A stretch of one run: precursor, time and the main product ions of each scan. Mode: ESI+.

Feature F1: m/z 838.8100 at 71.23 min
537.561; 22
538.642; 15
539.576; 13
551.569; 37
552.594; 4
563.590; 8
564.611; 33
565.606; 100
579.592; 19
593.656; 7
653.609; 13
779.697; 3
821.082; 7
821.882; 22

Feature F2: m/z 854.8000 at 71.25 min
524.562; 2
525.565; 1
551.604; 27
552.588; 78
553.572; 63
554.310; 3
579.632; 31
580.610; 100
581.596; 93
582.318; 4
608.647; 4
609.637; 4

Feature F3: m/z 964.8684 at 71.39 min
597.566; 15
598.531; 17
599.454; 15
600.606; 16
619.668; 47
625.642; 19
626.605; 33
679.612; 14
680.752; 27
681.755; 46
682.640; 100
684.753; 19
708.662; 35
947.891; 33

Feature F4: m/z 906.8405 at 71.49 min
523.511; 13
549.593; 2
551.549; 21
577.578; 13
579.594; 25
605.604; 100
606.568; 3
607.636; 32
633.639; 70
661.671; 15
889.877; 14

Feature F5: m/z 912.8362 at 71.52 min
283.063; 10
574.581; 9
600.514; 11
601.636; 9
602.588; 15
606.706; 11
627.566; 51
628.596; 100
629.634; 13
630.599; 36
652.663; 20
655.710; 24
656.610; 56
684.754; 13

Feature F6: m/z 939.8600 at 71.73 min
593.737; 62
594.666; 99
626.639; 33
627.574; 30
628.646; 29
629.626; 37
654.681; 53
655.653; 69
656.566; 64
657.706; 71
679.654; 30
682.713; 36
683.677; 48
922.876; 100

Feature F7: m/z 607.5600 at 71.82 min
137.079; 12
165.129; 8
239.204; 29
247.243; 9
248.236; 10
249.239; 22
265.213; 34
266.241; 31
267.225; 100
268.247; 19
295.369; 15
322.290; 8
323.307; 10
551.329; 46

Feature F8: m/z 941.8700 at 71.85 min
573.610; 43
579.632; 30
601.500; 44
607.564; 15
629.583; 35
655.715; 22
657.576; 72
659.660; 29
685.784; 41
769.916; 18
881.646; 16
896.144; 21
923.993; 70
925.001; 100

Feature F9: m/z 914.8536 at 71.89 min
601.590; 13
602.576; 24
603.620; 12
607.647; 14
608.755; 11
627.671; 12
628.637; 56
629.653; 100
630.604; 94
631.601; 39
632.708; 36
658.758; 13
896.940; 11
897.942; 35

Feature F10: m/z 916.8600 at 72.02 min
558.645; 4
566.755; 4
586.565; 4
603.662; 7
613.777; 4
615.821; 7
617.738; 14
633.818; 4
634.710; 11
643.683; 4
780.763; 4
898.881; 8
899.703; 4
916.854; 100

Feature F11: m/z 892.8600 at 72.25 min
563.539; 11
565.554; 13
577.580; 30
579.656; 30
591.633; 100
592.652; 34
593.633; 83
605.600; 57
607.685; 18
619.663; 36
621.817; 15
761.816; 14
874.985; 20
875.877; 32

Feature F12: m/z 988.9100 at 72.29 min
577.680; 5
603.597; 17
604.619; 44
605.596; 45
633.638; 6
660.731; 6
661.700; 5
687.703; 22
688.733; 84
689.724; 100
714.805; 5
715.720; 7
717.811; 7
972.000; 47

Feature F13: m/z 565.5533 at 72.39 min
127.104; 15
141.093; 20
155.160; 19
169.164; 24
183.205; 22
225.199; 17
239.276; 30
253.271; 51
281.252; 31
291.315; 35
297.372; 31
309.317; 100
325.323; 12
547.515; 22

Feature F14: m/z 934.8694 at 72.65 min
523.541; 9
549.555; 16
551.565; 57
577.598; 14
579.608; 14
605.648; 9
607.634; 5
633.680; 27
635.688; 23
661.670; 100
662.271; 4
663.546; 3
689.712; 21
917.947; 17

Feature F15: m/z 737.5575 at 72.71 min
184.058; 22
229.177; 26
263.294; 87
369.278; 39
423.412; 17
425.341; 20
475.255; 23
601.571; 23
613.605; 20
649.154; 29
663.715; 17
718.838; 20
719.747; 100
720.673; 21

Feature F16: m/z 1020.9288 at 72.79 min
651.685; 11
652.463; 3
653.661; 4
663.778; 41
673.768; 27
674.891; 3
675.639; 4
719.788; 12
721.765; 11
935.562; 4
960.532; 3
975.889; 5
1003.113; 10
1004.013; 100

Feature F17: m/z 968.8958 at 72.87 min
598.528; 6
600.628; 5
623.763; 7
640.427; 6
657.723; 4
684.792; 7
685.704; 7
686.737; 14
883.930; 7
886.981; 5
909.271; 4
950.832; 9
951.932; 18
968.884; 100

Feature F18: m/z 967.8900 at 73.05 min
598.692; 38
599.576; 49
621.722; 60
622.743; 69
627.507; 39
683.685; 56
684.812; 44
685.651; 44
687.807; 27
710.749; 36
711.719; 38
882.644; 28
950.049; 55
951.061; 100

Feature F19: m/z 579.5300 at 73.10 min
123.061; 13
125.141; 4
137.081; 18
165.116; 9
221.177; 8
239.222; 100
240.252; 4
249.217; 17
265.161; 4
266.297; 3
267.257; 76
453.287; 4
561.583; 8
570.878; 5

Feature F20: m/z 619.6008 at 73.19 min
179.217; 7
219.231; 8
233.291; 8
261.262; 6
281.322; 8
307.384; 7
337.319; 7
345.365; 51
363.384; 100
373.406; 23
391.457; 36
601.744; 15
602.633; 7
619.595; 22

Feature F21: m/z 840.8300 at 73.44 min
236.086; 30
539.500; 23
552.558; 18
553.542; 24
565.634; 26
566.590; 94
567.633; 100
585.603; 33
587.603; 25
655.690; 70
781.654; 37
805.924; 26
822.778; 36
823.668; 40

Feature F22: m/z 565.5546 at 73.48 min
141.081; 19
155.096; 30
169.130; 39
183.196; 33
197.173; 21
225.162; 20
239.209; 24
253.223; 54
263.273; 17
281.241; 45
291.276; 40
297.230; 39
309.265; 100
325.312; 16

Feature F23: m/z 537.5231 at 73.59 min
127.154; 9
141.120; 11
169.164; 15
225.146; 37
239.251; 20
257.279; 7
263.301; 21
281.227; 97
282.087; 16
297.293; 19
504.210; 17
518.496; 8
520.007; 100
521.141; 19

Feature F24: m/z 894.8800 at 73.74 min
551.624; 8
565.554; 62
579.662; 27
593.589; 100
594.400; 3
595.824; 3
607.621; 81
613.718; 11
620.972; 8
621.657; 78
635.700; 19
649.779; 7
809.864; 4
877.933; 8

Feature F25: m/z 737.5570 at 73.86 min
184.034; 29
263.311; 100
425.488; 16
439.451; 16
475.464; 39
481.322; 17
510.481; 17
591.728; 31
601.637; 22
611.494; 20
613.766; 18
677.594; 42
719.805; 84
720.957; 49

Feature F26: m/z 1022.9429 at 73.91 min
654.628; 10
664.789; 7
665.821; 12
675.761; 41
677.784; 6
721.762; 22
735.881; 11
738.825; 5
739.641; 5
740.696; 5
749.722; 9
937.904; 8
1004.997; 6
1005.987; 100

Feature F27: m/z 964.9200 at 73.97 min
577.576; 27
578.574; 70
579.583; 68
580.575; 17
581.612; 16
607.620; 11
662.695; 26
663.701; 48
664.696; 64
665.711; 72
689.705; 14
690.711; 71
691.708; 100
947.969; 21

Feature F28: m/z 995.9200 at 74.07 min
598.592; 24
626.643; 34
627.630; 20
628.818; 20
649.769; 49
650.796; 100
691.832; 20
711.731; 75
712.805; 32
713.685; 49
738.752; 39
739.741; 37
978.098; 31
979.016; 64

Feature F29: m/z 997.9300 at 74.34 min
345.342; 7
606.589; 8
625.594; 8
649.834; 8
650.800; 22
691.823; 11
715.928; 9
725.018; 11
740.790; 8
741.723; 7
912.933; 9
963.070; 12
979.956; 31
980.987; 100

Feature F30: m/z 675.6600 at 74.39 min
184.122; 14
281.179; 16
289.233; 20
307.308; 22
349.271; 20
363.430; 16
373.389; 79
374.441; 37
375.425; 33
391.387; 100
401.492; 31
419.491; 44
657.736; 57
658.673; 23

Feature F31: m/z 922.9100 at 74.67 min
537.634; 12
551.646; 36
565.682; 5
577.618; 10
579.828; 5
594.079; 9
621.725; 7
635.721; 12
649.732; 100
663.766; 16
677.860; 8
847.451; 4
904.730; 8
905.718; 11

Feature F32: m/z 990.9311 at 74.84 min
577.570; 97
579.625; 4
605.591; 48
607.646; 2
661.714; 2
663.693; 18
689.703; 39
691.703; 100
692.481; 3
693.638; 1
717.724; 94
718.654; 2
745.837; 2
973.985; 14

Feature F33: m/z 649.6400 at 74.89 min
169.211; 25
183.178; 29
211.247; 29
220.259; 23
225.275; 30
239.297; 34
257.263; 27
309.176; 21
374.461; 43
391.419; 53
392.410; 100
393.376; 82
631.632; 85
632.629; 43

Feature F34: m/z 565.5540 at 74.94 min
141.163; 18
155.160; 18
169.124; 22
239.263; 20
253.220; 36
281.333; 68
291.331; 14
297.280; 24
299.287; 43
309.281; 100
325.335; 12
327.380; 26
547.604; 55
548.510; 46

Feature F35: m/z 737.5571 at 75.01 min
263.302; 68
313.309; 17
351.319; 14
457.272; 10
475.366; 22
498.252; 11
519.332; 10
583.642; 19
601.639; 45
602.746; 12
625.532; 14
677.570; 14
702.714; 15
719.734; 100

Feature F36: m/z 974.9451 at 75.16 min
561.539; 8
577.588; 9
674.034; 8
675.801; 17
689.889; 21
690.799; 14
692.844; 13
701.798; 14
718.757; 26
748.462; 8
889.650; 11
956.929; 19
957.882; 33
974.938; 100

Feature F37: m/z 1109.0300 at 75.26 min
807.899; 2
833.884; 11
834.822; 53
835.840; 100
836.741; 2
864.012; 2

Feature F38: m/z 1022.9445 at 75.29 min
625.712; 21
626.604; 14
654.549; 27
665.771; 28
677.839; 49
714.693; 19
737.792; 27
738.869; 41
739.753; 22
742.869; 40
766.808; 18
963.666; 14
980.886; 18
1005.549; 100

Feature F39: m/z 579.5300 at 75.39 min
123.113; 12
137.150; 14
151.107; 10
165.203; 7
239.212; 100
240.229; 8
249.225; 12
266.269; 12
267.206; 68
297.364; 7
453.300; 19
561.461; 26
562.526; 11
571.068; 28

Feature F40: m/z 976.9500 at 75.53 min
551.458; 32
577.707; 29
579.660; 41
591.595; 48
631.828; 39
661.865; 31
675.764; 68
677.733; 100
689.894; 67
691.941; 24
703.814; 34
834.536; 26
958.871; 43
960.023; 32

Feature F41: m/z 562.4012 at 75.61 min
280.256; 9
296.006; 12
311.312; 10
326.392; 10
448.223; 7
459.304; 8
485.385; 9
502.553; 10
520.343; 9
526.607; 11
536.142; 11
544.477; 100
545.564; 35
553.915; 12

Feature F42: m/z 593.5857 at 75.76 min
141.149; 11
151.188; 11
155.162; 21
169.173; 15
183.218; 24
197.186; 16
253.247; 33
309.295; 100
325.367; 32
327.324; 20
533.682; 11
575.688; 46
576.536; 25
585.135; 62

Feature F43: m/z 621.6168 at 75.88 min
141.169; 44
155.197; 26
169.117; 31
183.173; 35
211.175; 35
225.265; 59
239.293; 42
253.295; 43
297.270; 77
309.354; 55
347.367; 61
365.397; 100
603.613; 85
604.544; 21

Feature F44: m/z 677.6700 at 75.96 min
184.064; 14
309.339; 10
323.293; 9
325.335; 10
375.459; 23
391.461; 11
421.485; 14
449.495; 8
531.645; 8
617.490; 21
642.390; 9
659.561; 37
660.540; 36
677.675; 100

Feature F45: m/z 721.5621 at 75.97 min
108.922; 6
133.145; 7
166.127; 6
171.939; 6
184.073; 100
185.076; 15
218.165; 6
300.741; 6
393.367; 7
411.147; 6
442.000; 7
459.454; 8
483.978; 7
631.482; 7

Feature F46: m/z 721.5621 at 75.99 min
184.064; 53
185.045; 8
267.282; 6
469.345; 8
529.611; 6
580.451; 10
594.452; 10
595.462; 100
597.574; 7
606.501; 31
661.583; 31
703.622; 44
704.542; 28
705.488; 7

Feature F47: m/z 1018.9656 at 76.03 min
577.525; 7
605.618; 100
607.655; 2
633.714; 19
635.742; 4
661.666; 3
663.732; 6
689.726; 10
691.736; 21
717.752; 95
718.777; 3
719.789; 57
745.789; 17
1002.071; 8

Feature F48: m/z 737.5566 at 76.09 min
263.323; 100
365.195; 14
367.443; 18
438.490; 16
455.322; 36
475.316; 30
583.440; 23
591.753; 48
601.754; 30
613.528; 17
625.631; 19
719.635; 69
720.506; 29
729.674; 25

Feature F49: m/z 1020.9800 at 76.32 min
605.621; 19
606.601; 57
607.643; 44
634.743; 35
635.740; 27
663.775; 32
690.705; 25
691.773; 41
717.916; 14
718.756; 53
719.764; 100
720.814; 41
721.791; 68
1004.098; 14

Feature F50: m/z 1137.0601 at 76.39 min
833.932; 3
834.851; 19
835.843; 32
836.929; 1
861.921; 16
862.894; 62
863.972; 100
864.971; 2
1119.610; 1

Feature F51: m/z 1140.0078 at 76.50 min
105.994; 1
368.277; 1
480.376; 1
757.150; 1
833.756; 4
834.754; 1
855.737; 2
861.789; 12
862.802; 3
883.776; 6
884.776; 3
1046.915; 1
1133.253; 1
1140.011; 100

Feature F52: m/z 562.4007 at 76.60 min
255.099; 15
255.917; 12
280.236; 11
290.112; 8
298.251; 26
450.215; 9
461.313; 8
502.655; 10
506.714; 8
526.545; 8
527.420; 11
544.344; 100
545.179; 43
554.137; 14

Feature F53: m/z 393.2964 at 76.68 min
133.116; 6
175.004; 5
239.199; 18
275.173; 5
281.316; 33
295.323; 5
303.217; 8
322.358; 14
333.214; 10
335.309; 7
347.373; 5
375.378; 41
376.312; 6
393.294; 100

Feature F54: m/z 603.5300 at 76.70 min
149.134; 8
245.187; 8
247.294; 22
263.284; 7
265.226; 100
319.312; 7
321.346; 17
333.197; 11
339.332; 17
341.298; 64
529.535; 11
547.597; 8
585.648; 21
586.623; 10

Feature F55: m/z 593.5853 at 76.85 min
169.141; 15
211.163; 14
225.267; 17
239.215; 14
267.237; 19
297.289; 16
319.361; 14
325.325; 14
327.241; 25
337.373; 37
459.011; 17
575.507; 66
576.451; 32
585.061; 100

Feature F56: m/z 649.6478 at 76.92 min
141.097; 29
155.148; 17
169.093; 39
197.158; 25
211.232; 56
225.169; 41
239.204; 43
267.326; 31
281.321; 24
297.330; 38
337.354; 56
375.417; 100
631.667; 80
632.597; 28

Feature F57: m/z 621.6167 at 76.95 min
155.146; 36
169.191; 59
197.218; 76
211.245; 54
239.238; 45
281.319; 100
285.339; 30
291.361; 49
309.265; 72
319.322; 67
337.368; 93
353.436; 36
603.642; 82
604.624; 65

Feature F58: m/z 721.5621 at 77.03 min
184.112; 61
185.135; 15
469.309; 8
503.043; 9
521.445; 16
533.463; 17
579.786; 8
595.454; 100
597.642; 21
606.399; 49
661.612; 22
664.599; 6
703.772; 56
704.648; 29

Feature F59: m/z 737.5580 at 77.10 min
263.289; 100
351.251; 23
455.445; 36
475.375; 31
519.424; 33
591.561; 28
601.417; 33
602.126; 25
613.508; 73
677.538; 28
693.878; 23
698.066; 29
719.721; 60
720.727; 64

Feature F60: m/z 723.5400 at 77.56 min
184.079; 4
364.344; 9
365.329; 8
540.883; 7
577.661; 8
596.875; 6
597.508; 10
599.505; 100
625.722; 12
663.744; 11
664.603; 21
688.205; 5
705.652; 33
706.605; 20

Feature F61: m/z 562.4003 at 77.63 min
264.293; 24
280.342; 12
305.976; 10
383.443; 10
406.439; 17
450.341; 11
526.652; 11
532.347; 14
534.798; 17
544.688; 100
545.493; 45
550.393; 9
553.660; 17
554.293; 9

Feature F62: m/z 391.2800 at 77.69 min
133.086; 20
149.023; 100
158.945; 5
166.834; 5
175.910; 6
292.300; 9
294.315; 12
347.666; 5

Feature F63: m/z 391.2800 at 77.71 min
113.141; 43
148.983; 69
167.122; 19
177.107; 13
195.142; 39
251.131; 6
261.101; 69
279.156; 100
285.249; 17
309.110; 7
331.154; 6
345.176; 8
373.337; 24
374.322; 5

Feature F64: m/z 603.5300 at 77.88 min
149.096; 15
165.132; 7
247.309; 12
263.228; 17
265.225; 100
319.393; 24
321.382; 22
333.179; 20
339.301; 20
341.391; 82
529.633; 26
543.591; 8
585.578; 52
586.572; 16

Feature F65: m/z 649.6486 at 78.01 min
155.202; 37
169.185; 36
197.190; 18
239.231; 37
309.287; 36
325.372; 39
365.450; 85
393.483; 31
410.467; 17
593.524; 19
613.719; 23
631.660; 100
632.577; 58
633.348; 18

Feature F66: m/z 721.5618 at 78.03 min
184.060; 38
265.245; 11
469.221; 9
595.330; 100
596.496; 13
597.563; 29
606.448; 49
615.502; 6
635.662; 6
639.837; 5
661.555; 41
703.715; 49
704.596; 11
709.861; 8

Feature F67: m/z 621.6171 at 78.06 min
197.183; 11
225.120; 18
239.164; 11
309.359; 41
311.362; 12
347.418; 10
365.441; 28
495.605; 14
560.572; 10
586.105; 14
603.640; 63
604.693; 17
605.438; 10
621.608; 100

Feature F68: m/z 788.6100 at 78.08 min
184.020; 100
185.082; 14
531.513; 6
545.598; 5
603.595; 33
607.473; 10
647.636; 5
659.700; 5
729.025; 5
729.680; 9
745.658; 15
770.427; 20
771.728; 16
772.917; 9

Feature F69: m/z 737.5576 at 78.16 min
263.326; 77
466.383; 16
475.358; 66
481.520; 17
519.042; 27
601.586; 39
602.614; 13
611.489; 21
613.586; 13
677.573; 36
701.595; 17
714.192; 13
719.732; 100
720.633; 26

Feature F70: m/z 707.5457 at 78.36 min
184.112; 100
185.114; 23
186.023; 8
455.067; 11
513.392; 7
561.542; 14
580.381; 14
581.440; 18
583.578; 14
609.645; 16
611.709; 8
649.321; 12
671.561; 7
689.806; 45

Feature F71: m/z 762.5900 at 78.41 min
184.041; 100
185.060; 27
186.176; 12
378.355; 8
385.378; 5
491.445; 4
518.765; 4
577.670; 26
589.722; 5
621.565; 7
702.588; 6
744.427; 18
745.111; 8
745.822; 4

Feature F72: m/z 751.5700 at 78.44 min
362.322; 32
364.288; 83
365.239; 100
387.347; 70
388.290; 24
390.311; 57
391.399; 52
392.388; 22
393.378; 32
610.680; 55
627.620; 26
708.759; 29
733.692; 96
734.695; 25

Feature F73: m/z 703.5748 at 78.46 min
184.030; 100
184.907; 4
310.346; 2
339.318; 3
340.358; 4
364.326; 10
365.272; 8
463.347; 3
473.568; 3
568.191; 2
605.553; 5
685.735; 20
686.786; 6
695.207; 3

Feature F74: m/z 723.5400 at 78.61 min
298.853; 4
356.809; 5
364.289; 19
365.299; 10
467.555; 6
597.494; 16
599.527; 100
600.542; 6
625.662; 10
663.651; 9
664.600; 14
678.461; 7
705.738; 26
706.600; 8

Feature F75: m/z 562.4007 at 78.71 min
195.177; 5
197.197; 6
255.145; 9
280.270; 5
325.279; 6
380.307; 5
414.202; 5
419.452; 5
431.153; 5
503.419; 5
526.482; 7
527.425; 5
544.571; 100
545.432; 27

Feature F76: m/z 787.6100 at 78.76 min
184.085; 100
185.122; 10
509.473; 8
523.425; 8
531.548; 19
533.475; 9
544.550; 10
545.663; 8
559.772; 12
606.535; 40
674.574; 8
729.628; 9
769.173; 10
769.804; 27

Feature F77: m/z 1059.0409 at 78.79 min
501.483; 44
673.466; 61
730.196; 39
731.457; 63
749.500; 37
821.589; 36
923.780; 38
927.921; 56
968.690; 40
973.737; 48
998.345; 37
999.164; 84
1040.475; 100
1041.561; 79

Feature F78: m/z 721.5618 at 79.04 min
184.126; 43
464.742; 11
469.302; 12
575.693; 7
589.763; 8
595.327; 100
597.502; 27
606.502; 35
615.558; 9
661.560; 22
685.695; 9
686.467; 8
703.607; 31
704.645; 19

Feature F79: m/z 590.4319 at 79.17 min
255.305; 8
265.240; 5
427.342; 7
485.501; 5
505.460; 6
529.448; 6
530.815; 15
554.723; 6
555.517; 11
562.488; 6
572.049; 8
572.790; 22
573.560; 100
581.203; 8

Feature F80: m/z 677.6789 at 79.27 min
183.236; 34
239.294; 40
309.352; 21
393.483; 57
410.684; 21
532.531; 38
545.508; 31
559.777; 27
617.485; 42
621.470; 21
647.380; 19
659.713; 100
660.603; 76
661.553; 35

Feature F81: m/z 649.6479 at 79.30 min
141.175; 11
183.182; 10
211.199; 13
239.214; 29
253.295; 18
297.325; 14
365.213; 10
375.448; 11
547.951; 15
589.554; 11
593.564; 24
631.633; 100
632.607; 44
633.379; 11

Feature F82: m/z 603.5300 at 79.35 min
247.304; 12
263.244; 9
265.244; 100
266.171; 8
319.326; 14
321.358; 21
333.307; 16
339.328; 10
341.385; 81
445.454; 9
519.355; 7
529.623; 16
585.594; 22
586.474; 12

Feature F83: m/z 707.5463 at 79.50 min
184.019; 100
185.018; 15
320.340; 7
376.465; 7
411.201; 7
428.974; 6
451.513; 9
580.479; 8
581.496; 42
595.527; 8
602.680; 6
647.459; 7
689.716; 34
690.630; 25

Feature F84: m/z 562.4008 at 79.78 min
237.228; 17
264.333; 17
280.339; 14
312.382; 27
326.360; 17
385.000; 23
408.419; 14
420.512; 15
426.098; 20
461.478; 14
475.337; 19
500.426; 16
544.398; 100
545.372; 66

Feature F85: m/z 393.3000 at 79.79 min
115.124; 2
124.141; 2
161.017; 2
207.969; 2
281.172; 16
295.320; 4
303.127; 2
393.297; 100

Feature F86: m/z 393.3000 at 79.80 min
89.111; 4
133.136; 5
197.159; 4
205.212; 5
239.203; 11
260.037; 4
281.270; 54
295.336; 7
322.378; 9
345.272; 4
346.920; 8
349.345; 6
375.314; 52
393.296; 100

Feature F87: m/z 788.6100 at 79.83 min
184.024; 100
185.057; 8
531.454; 6
545.496; 4
559.614; 4
560.561; 6
603.650; 26
607.531; 6
647.611; 8
729.598; 10
745.648; 6
746.532; 4
770.869; 9
771.760; 18

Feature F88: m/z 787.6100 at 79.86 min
184.035; 100
185.080; 13
449.297; 9
505.464; 11
531.424; 12
545.515; 9
606.544; 34
646.683; 8
674.587; 14
727.631; 8
728.535; 7
745.419; 25
769.743; 17
770.588; 13

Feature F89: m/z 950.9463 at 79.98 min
302.968; 66
551.895; 45
631.799; 49
649.574; 66
669.729; 37
677.925; 56
691.739; 56
693.508; 37
705.806; 40
865.620; 76
866.743; 56
905.583; 38
932.733; 100
933.919; 79

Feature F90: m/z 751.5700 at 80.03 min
277.301; 51
364.315; 65
365.225; 43
387.401; 27
388.286; 68
390.234; 100
391.232; 33
467.287; 21
479.423; 18
609.267; 18
615.509; 24
627.589; 31
708.650; 40
733.632; 83

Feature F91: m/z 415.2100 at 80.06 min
91.085; 2
119.118; 100
127.095; 5
133.050; 4
151.148; 2
247.151; 3
259.165; 4
277.200; 6
279.179; 4
295.186; 29
331.151; 2
379.218; 2
397.233; 20
398.326; 2

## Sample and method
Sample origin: Homo sapiens
Instrument: LTQ Orbitrap Velos
Preparation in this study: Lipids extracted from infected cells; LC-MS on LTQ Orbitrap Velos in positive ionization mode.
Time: 12 h post-infection
Method: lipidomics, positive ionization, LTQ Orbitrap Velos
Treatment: mock infection
Material: cells
Strain: 2B4
Dose: MOI 5
Project: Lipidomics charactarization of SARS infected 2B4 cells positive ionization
